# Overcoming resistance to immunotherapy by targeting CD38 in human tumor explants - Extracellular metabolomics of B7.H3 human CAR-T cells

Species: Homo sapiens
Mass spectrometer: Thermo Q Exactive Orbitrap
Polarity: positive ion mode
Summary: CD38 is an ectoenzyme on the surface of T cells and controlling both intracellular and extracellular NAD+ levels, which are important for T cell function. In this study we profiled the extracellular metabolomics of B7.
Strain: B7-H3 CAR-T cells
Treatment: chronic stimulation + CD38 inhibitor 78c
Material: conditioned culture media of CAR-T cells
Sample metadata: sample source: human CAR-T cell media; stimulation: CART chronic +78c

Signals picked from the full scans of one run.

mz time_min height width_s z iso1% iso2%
231.145 8.27 8.3e5 14 - - -
187.144 8.27 6.8e5 46 - - -
158.154 8.27 6.5e5 82 - - -
142.074 8.27 5.0e5 16 - - -
169.097 8.27 3.9e5 19 - - -
950.822 8.29 9.3e5 27 - - -
225.048 8.29 7.9e5 8 - - -
171.077 8.29 6.1e5 20 - - -
226.082 8.29 5.0e5 35 - - -
296.098 8.29 3.7e5 16 - - -
158.056 8.29 3.0e5 15 - - -
163.072 8.29 2.5e5 15 - - -
185.056 8.31 1.4e6 10 1 7 -
950.711 8.31 7.3e5 32 3 115 -
279.119 8.31 5.1e5 14 - - -
174.077 8.31 4.4e5 22 - - -
255.134 8.31 2.1e5 17 - - -
440.157 8.33 8.0e5 12 1 22 -
106.086 8.33 7.8e5 16 - - -
167.045 8.33 5.6e5 12 - - -
209.004 8.33 5.2e5 17 - - -
137.035 8.33 5.1e5 10 - - -
387.020 8.33 4.2e5 13 - - -
391.183 8.33 3.5e5 12 - - -
271.093 8.33 2.0e5 20 - - -
199.083 8.35 3.7e5 9 - - -
218.077 8.35 2.0e5 10 - - -
950.488 8.37 2.9e5 7 1 73 -
334.140 8.37 2.1e5 13 - - -
309.042 8.39 2.2e6 16 - - -
160.061 8.39 9.0e5 12 - - -
276.144 8.39 8.9e5 10 1 17 -
192.087 8.39 8.8e5 12 - - -
308.046 8.39 5.8e5 16 - - -
169.061 8.39 4.3e5 14 - - -
211.019 8.39 3.6e5 9 - - -
247.058 8.39 3.1e5 9 - - -
252.108 8.39 3.0e5 10 - - -
188.103 8.39 3.0e5 14 - - -
373.151 8.39 2.4e5 10 - - -
325.016 8.39 2.3e5 16 - - -
227.066 8.39 2.3e5 10 - - -
331.024 8.39 2.3e5 13 - - -
250.092 8.40 1.7e6 18 1 11 -
229.082 8.40 1.2e6 12 1 14 -
395.133 8.40 8.4e5 9 - - -
344.135 8.40 8.4e5 9 - - -
199.072 8.40 4.2e5 12 - - -
181.009 8.40 4.0e5 9 - - -
499.107 8.40 3.3e5 12 - - -
333.093 8.40 3.2e5 13 - - -
196.061 8.40 2.5e5 14 - - -
385.136 8.40 2.5e5 12 - - -
394.137 8.40 2.2e5 9 - - -
181.061 8.40 2.0e5 9 - - -
257.150 8.40 2.0e5 58 - - -
260.070 8.42 1.5e6 12 1 13 -
228.196 8.42 1.1e6 65 1 17 -
155.082 8.42 8.9e5 16 - - -
349.091 8.42 8.8e5 8 - - -
86.060 8.42 7.5e5 59 - - -
222.097 8.42 6.8e5 9 - - -
291.640 8.42 5.4e5 44 - - -
150.066 8.42 4.5e5 9 - - -
298.094 8.42 4.0e5 7 - - -
248.076 8.42 3.7e5 18 - - -
207.098 8.42 3.4e5 15 - - -
327.109 8.42 3.4e5 8 - - -
326.089 8.42 2.9e5 6 - - -
377.087 8.42 2.5e5 8 - - -
284.982 8.42 2.4e5 7 - - -
348.095 8.42 2.3e5 6 - - -
372.131 8.42 2.1e5 10 - - -
284.197 8.42 2.0e5 16 - - -
256.093 8.44 1.5e6 10 1 10 -
170.129 8.44 1.1e6 15 - - -
147.077 8.44 9.2e5 14 - - -
258.110 8.44 8.5e5 8 - - -
127.050 8.44 8.4e5 10 - - -
143.045 8.44 8.3e5 9 - - -
275.088 8.44 7.3e5 13 - - -
213.088 8.44 3.5e5 17 - - -
336.068 8.44 3.5e5 10 - - -
408.061 8.44 3.1e5 16 - - -
448.110 8.44 3.1e5 8 - - -
303.119 8.44 3.0e5 12 - - -
313.176 8.44 2.6e5 47 - - -
142.050 8.44 2.6e5 61 - - -
112.039 8.44 2.3e5 22 - - -
208.082 8.44 2.3e5 15 - - -
164.092 8.44 2.2e5 12 - - -
405.190 8.46 1.2e6 18 - - -
212.104 8.46 3.9e5 20 - - -
175.085 8.46 2.8e5 10 - - -
260.124 8.46 2.7e5 18 - - -
220.082 8.46 2.7e5 28 - - -
276.196 8.46 2.4e5 24 - - -
134.081 8.48 1.2e6 12 - - -
189.087 8.48 1.1e6 14 - - -
262.129 8.48 9.5e5 9 - - -
129.066 8.48 9.0e5 13 - - -
259.140 8.48 8.9e5 12 - - -
381.087 8.48 6.6e5 9 - - -
172.061 8.48 6.4e5 18 - - -
325.052 8.48 5.9e5 12 - - -
130.098 8.48 4.4e5 14 - - -
287.135 8.48 3.4e5 10 - - -
261.054 8.48 3.3e5 9 - - -
128.034 8.48 2.7e5 40 - - -
263.000 8.48 2.3e5 10 - - -
235.093 8.50 1.7e6 9 - - -
241.130 8.50 1.3e6 12 1 12 -
178.071 8.50 1.2e6 17 - - -
175.119 8.50 1.1e6 27 - - -
233.063 8.50 5.5e5 12 - - -
174.040 8.50 3.7e5 18 - - -
190.071 8.50 2.5e5 14 - - -
382.064 8.50 2.5e5 15 - - -
302.098 8.50 2.1e5 13 - - -
262.092 8.50 2.1e5 22 - - -
287.060 8.52 1.4e6 17 - - -
246.097 8.52 1.2e6 10 - - -
258.045 8.52 8.5e5 7 - - -
215.066 8.52 5.2e5 9 - - -
129.055 8.52 4.7e5 8 - - -
303.090 8.52 4.5e5 16 - - -
228.098 8.52 3.7e5 22 - - -
336.022 8.52 3.5e5 8 - - -
286.064 8.52 3.2e5 16 - - -
278.087 8.52 3.0e5 17 - - -
257.049 8.52 2.8e5 5 - - -
393.118 8.52 2.7e5 22 - - -
226.109 8.52 2.7e5 9 - - -
209.083 8.52 2.2e5 5 - - -
102.091 8.52 2.0e5 13 - - -
183.087 8.54 1.6e6 7 - - -
342.120 8.54 7.0e5 8 - - -
191.066 8.54 6.8e5 27 - - -
173.056 8.54 6.6e5 21 - - -
165.076 8.54 5.2e5 7 - - -
166.071 8.54 4.9e5 30 - - -
307.066 8.54 4.1e5 21 - - -
388.162 8.54 3.9e5 8 - - -
298.076 8.54 3.9e5 8 - - -
417.148 8.54 3.7e5 10 - - -
251.039 8.54 3.6e5 17 - - -
338.342 8.54 3.6e5 12 - - -
147.065 8.54 3.3e5 7 - - -
492.137 8.54 2.9e5 6 - - -
446.094 8.54 2.6e5 5 - - -
289.055 8.54 2.1e5 24 - - -
156.029 8.56 1.0e6 20 - - -
187.108 8.56 8.7e5 17 - - -
163.080 8.56 5.0e5 23 - - -
235.030 8.56 3.7e5 16 - - -
370.115 8.56 3.4e5 9 - - -
246.061 8.56 2.6e5 8 - - -
474.089 8.56 2.6e5 5 - - -
313.983 8.56 2.6e5 7 - - -
143.034 8.56 2.5e5 14 - - -
140.034 8.56 2.0e5 14 - - -
205.118 8.58 1.1e6 17 1 12 -
286.140 8.58 4.7e5 15 - - -
147.040 8.58 2.8e5 7 - - -
215.114 8.58 2.5e5 12 - - -
380.048 8.60 1.1e6 10 1 14 -
490.121 8.62 1.5e6 18 1 22 -
192.050 8.62 7.1e5 21 - - -
718.022 8.62 3.1e5 17 - - -
263.087 8.64 4.9e5 14 - - -
716.025 8.64 2.6e5 17 - - -
276.108 8.66 1.8e6 14 1 14 -
351.158 8.66 7.5e5 15 - - -
550.063 8.66 4.1e5 13 - - -
248.113 8.66 3.2e5 12 - - -
412.143 8.66 2.8e5 12 - - -
500.054 8.66 2.3e5 8 - - -
352.104 8.66 2.0e5 7 - - -
179.041 8.67 1.3e6 14 - - -
191.103 8.67 6.2e5 13 - - -
124.039 8.67 4.2e5 18 - - -
723.052 8.67 2.7e5 9 - - -
397.045 8.67 2.6e5 12 - - -
336.053 8.69 2.0e6 13 - - -
285.047 8.69 1.8e6 12 - - -
503.052 8.69 1.6e6 13 - - -
177.044 8.69 1.4e6 13 - - -
342.044 8.69 1.4e6 12 - - -
283.050 8.69 1.2e6 12 - - -
495.062 8.69 9.8e5 12 - - -
201.087 8.69 6.5e5 37 - - -
505.049 8.69 5.6e5 10 - - -
181.038 8.69 5.3e5 12 - - -
609.058 8.69 5.1e5 12 - - -
79.007 8.69 4.6e5 13 - - -
79.451 8.69 4.4e5 12 - - -
603.066 8.69 4.3e5 12 - - -
289.041 8.69 4.3e5 12 - - -
79.228 8.69 3.8e5 12 - - -
160.043 8.69 3.8e5 9 - - -
